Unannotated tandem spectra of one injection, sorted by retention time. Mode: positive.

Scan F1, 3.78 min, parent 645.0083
147.061:58 185.095:48 282.853:52 285.122:47 299.134:41 300.148:41 311.102:36 326.119:69 347.033:44 438.835:47 451.962:52 465.281:53 516.970:63 540.810:44 546.194:58 546.852:36 551.794:36 553.043:52 560.879:52 601.311:52 634.754:41 645.016:100

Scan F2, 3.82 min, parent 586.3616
86.097:7 123.080:7 134.089:8 144.079:9 147.112:8 171.099:7 206.153:7 214.913:8 221.116:10 238.145:9 297.121:7 306.124:7 410.239:7 431.181:8 445.171:11 468.777:6 500.088:9 545.028:8 566.190:8 583.255:40 584.261:11 586.359:100

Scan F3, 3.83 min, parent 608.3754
89.063:17 135.126:12 176.154:13 193.038:15 195.115:14 323.360:11 357.105:9 372.968:10 381.919:12 420.093:19 431.336:9 462.909:12 466.794:10 490.203:10 504.886:10 518.255:17 565.199:15 567.242:12 573.150:12 584.012:11 590.746:11 608.378:100

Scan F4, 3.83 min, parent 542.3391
89.059:8 111.117:9 133.085:9 139.075:10 154.058:11 169.101:10 264.932:9 270.969:8 331.215:6 338.902:9 342.899:11 367.289:7 376.898:8 418.486:8 463.433:10 479.193:8 484.202:10 499.953:8 504.695:13 539.237:9 539.826:17 542.333:100

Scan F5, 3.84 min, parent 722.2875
86.092:10 142.851:9 144.918:11 147.094:9 273.120:25 287.141:11 288.141:9 299.138:100 300.137:11 407.147:8 418.143:94 419.147:28 420.149:9 436.152:15 555.530:12 586.001:9 603.897:12 683.381:8 704.281:25 705.268:9 706.284:10 718.952:9

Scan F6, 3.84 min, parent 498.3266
89.054:68 201.146:70 205.143:40 217.117:100 292.897:66 307.227:48 322.203:48 409.052:38 410.149:64 413.993:66 436.882:38 455.127:50 473.241:64 474.079:32 477.055:56 481.275:48 495.255:48

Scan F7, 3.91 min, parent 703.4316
186.088:8 278.920:10 326.230:5 396.843:6 476.292:6 498.914:7 525.334:7 536.807:6 541.762:7 568.967:6 582.974:9 587.228:7 619.629:7 622.008:6 625.408:7 642.931:10 643.908:6 644.009:100 644.979:7 645.016:36 645.273:7 703.438:7

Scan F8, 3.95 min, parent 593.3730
133.084:14 148.102:6 179.099:8 187.112:8 205.109:8 224.088:6 308.124:9 314.843:8 340.004:7 369.957:9 382.855:6 394.265:6 399.291:5 453.299:6 476.975:5 514.004:5 554.967:5 555.024:6 562.232:5 563.373:11 568.263:5 593.370:100

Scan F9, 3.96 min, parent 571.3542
89.064:11 104.081:8 131.089:9 187.151:9 191.129:9 205.143:8 227.152:9 260.144:10 266.148:12 283.091:8 286.183:9 346.937:10 440.285:7 456.456:8 509.270:9 543.138:8 551.180:8 553.275:8 560.380:13 568.915:8 569.379:9 571.358:100

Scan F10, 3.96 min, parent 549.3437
103.075:10 136.936:10 147.102:17 177.147:7 191.132:12 213.060:8 268.959:12 284.930:9 330.763:10 393.157:9 396.073:7 396.896:7 416.164:10 452.721:10 457.940:11 459.195:8 511.171:9 512.093:9 529.214:9 530.195:17 547.347:8 549.345:100

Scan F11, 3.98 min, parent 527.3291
89.060:18 101.061:11 103.079:9 115.064:8 166.997:8 191.131:8 220.146:9 247.159:10 267.172:10 297.703:15 314.179:10 363.239:10 386.854:14 399.163:8 400.784:10 424.207:8 465.205:8 485.033:8 489.264:11 509.830:8 522.015:9 527.328:100

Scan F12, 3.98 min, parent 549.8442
87.044:47 117.090:33 180.104:39 197.089:30 226.953:29 263.183:36 306.769:29 309.978:31 374.711:44 380.806:33 406.351:49 411.984:31 443.012:28 455.480:36 456.154:36 494.081:29 511.191:66 530.191:34 531.205:32 538.868:33 547.208:30 549.848:100

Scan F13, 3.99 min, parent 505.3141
115.961:9 147.100:8 161.117:8 169.116:14 201.132:12 221.046:12 242.161:13 273.116:10 288.917:11 309.222:13 321.809:8 329.254:9 358.229:13 398.228:9 436.961:10 443.122:11 464.869:9 467.082:9 470.024:10 481.069:11 489.322:12 505.315:100

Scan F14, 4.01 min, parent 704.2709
80.951:30 87.082:9 174.983:8 247.044:9 299.141:13 301.150:6 316.187:9 344.830:10 372.223:15 418.136:9 433.002:8 453.094:9 473.208:10 505.280:7 516.818:7 584.685:12 587.360:7 588.344:8 589.177:11 640.996:11 644.009:100 656.218:9

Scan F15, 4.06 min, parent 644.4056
80.945:14 135.069:13 158.957:10 159.118:14 187.113:17 191.127:17 271.180:15 282.183:20 313.157:12 324.206:11 336.113:13 348.825:9 378.981:11 439.067:11 446.950:11 454.181:11 506.781:10 523.890:10 585.075:13 601.034:12 601.094:10 644.408:100

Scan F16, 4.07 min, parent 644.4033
89.062:13 135.103:8 141.019:10 192.128:10 238.148:10 266.026:9 310.942:9 349.876:11 359.976:9 460.795:8 465.272:13 547.040:10 559.755:10 568.036:9 572.767:8 578.856:9 606.722:9 618.828:8 632.371:8 641.324:9 641.931:11 644.406:100

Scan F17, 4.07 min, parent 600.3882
97.098:62 117.997:50 147.104:76 159.099:71 299.148:71 360.930:86 396.702:67 406.936:81 407.236:86 418.112:81 426.082:52 440.766:69 464.109:55 468.288:62 483.160:76 491.297:67 503.263:100 504.284:52 506.286:57 535.110:74 597.359:55 598.407:79

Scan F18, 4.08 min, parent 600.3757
101.059:4 121.104:4 133.086:5 165.100:4 231.159:4 234.167:5 269.150:4 301.944:4 386.347:3 419.751:4 431.873:4 437.823:5 461.541:8 484.177:3 495.042:5 498.887:4 534.965:5 562.323:4 570.325:4 573.303:6 590.122:4 600.374:100

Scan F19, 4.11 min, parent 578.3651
80.948:8 144.078:11 164.918:8 173.084:8 180.898:8 189.128:12 315.155:8 330.827:9 344.251:7 374.920:11 412.842:12 477.176:10 478.963:6 494.934:9 533.348:5 534.316:5 534.865:6 537.007:8 555.504:6 560.312:6 575.354:8 578.372:100

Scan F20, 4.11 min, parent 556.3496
103.074:14 135.098:13 141.073:13 161.115:12 221.070:12 266.896:7 304.902:7 309.166:8 337.231:8 340.149:11 344.901:9 394.914:20 442.127:7 449.207:8 476.262:8 492.113:9 496.257:11 499.106:11 499.530:11 508.826:9 553.277:9 556.350:100

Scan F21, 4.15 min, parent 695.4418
140.070:8 169.083:11 198.132:9 235.151:9 253.006:8 288.928:10 299.182:9 326.006:12 437.195:16 480.774:9 484.309:9 491.804:13 510.036:10 549.743:9 576.794:9 592.784:8 605.777:9 616.450:9 688.961:9 693.013:10 693.480:12 695.441:100

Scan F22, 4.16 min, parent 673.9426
82.945:34 90.062:30 133.077:46 175.131:30 177.113:32 200.993:42 369.250:27 483.928:37 497.904:29 522.305:26 566.981:25 569.138:34 613.883:34 614.195:40 618.260:26 621.218:28 638.809:30 662.771:34 671.413:41 672.001:38 672.408:25 673.935:100

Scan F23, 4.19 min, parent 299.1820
79.057:4 141.128:7 149.134:3 188.074:5 202.869:5 215.096:3 225.100:3 232.924:4 248.891:2 265.816:4 280.134:4 281.246:5 282.272:4 299.184:100

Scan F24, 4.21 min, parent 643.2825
133.085:8 145.102:7 177.109:8 187.146:6 191.126:7 203.167:8 211.144:8 378.756:6 387.249:11 461.198:9 463.217:12 463.823:7 469.187:8 481.229:8 511.197:11 538.213:8 585.449:9 605.139:8 615.867:7 625.274:8 626.283:6 643.287:100

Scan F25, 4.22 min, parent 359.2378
167.131:8 247.171:4 254.862:10 334.876:4 343.298:9 359.242:100

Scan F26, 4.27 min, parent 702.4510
99.984:10 117.095:13 232.903:8 249.163:9 309.205:10 375.270:8 466.841:9 534.127:9 548.270:10 562.894:9 565.110:8 589.202:10 597.970:12 607.925:9 640.977:12 643.825:13 644.008:75 644.994:13 646.030:12 664.882:9 699.974:11 702.452:100

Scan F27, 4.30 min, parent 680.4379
168.858:9 219.164:13 226.146:9 241.115:9 245.155:10 309.227:7 339.248:12 362.934:11 460.019:8 488.743:11 501.044:11 561.278:10 561.355:10 564.881:9 565.857:10 575.342:9 579.088:8 613.050:10 619.980:8 643.954:12 677.947:20 680.433:100

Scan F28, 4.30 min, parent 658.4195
83.088:14 132.074:9 133.082:14 147.100:8 226.951:8 249.171:9 302.194:10 341.073:10 355.247:9 366.800:11 368.726:11 380.876:10 413.876:9 508.948:8 515.113:11 529.908:11 563.284:9 572.962:10 587.062:9 633.128:9 640.394:9 658.418:100

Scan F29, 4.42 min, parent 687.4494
99.041:9 128.952:10 147.101:10 161.118:11 210.917:7 216.926:6 351.012:11 359.011:9 362.739:11 420.852:13 472.279:6 477.080:6 525.070:8 563.201:9 566.762:9 596.399:6 622.771:8 644.006:6 651.404:14 663.301:10 685.423:8 687.443:100

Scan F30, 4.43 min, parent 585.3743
104.077:10 113.060:9 133.065:9 133.086:11 147.104:11 168.859:9 233.136:13 281.162:17 299.145:11 317.208:8 407.299:8 425.248:17 475.840:8 479.343:8 485.573:13 499.315:10 529.063:8 543.225:9 582.828:9 583.246:15 583.365:9 585.371:100

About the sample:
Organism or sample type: Homo sapiens
Mass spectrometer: maXis
Preparation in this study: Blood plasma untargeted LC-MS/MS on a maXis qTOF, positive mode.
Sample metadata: treatment: probe drugs (omeprazole, dextromethorphan, caffeine, midazolam); method: LC-MS/MS positive mode maXis; material: blood plasma; clinical group: after antibiotics; time: 060 min after dosing
Title: INN - Drug Metabolism Blood
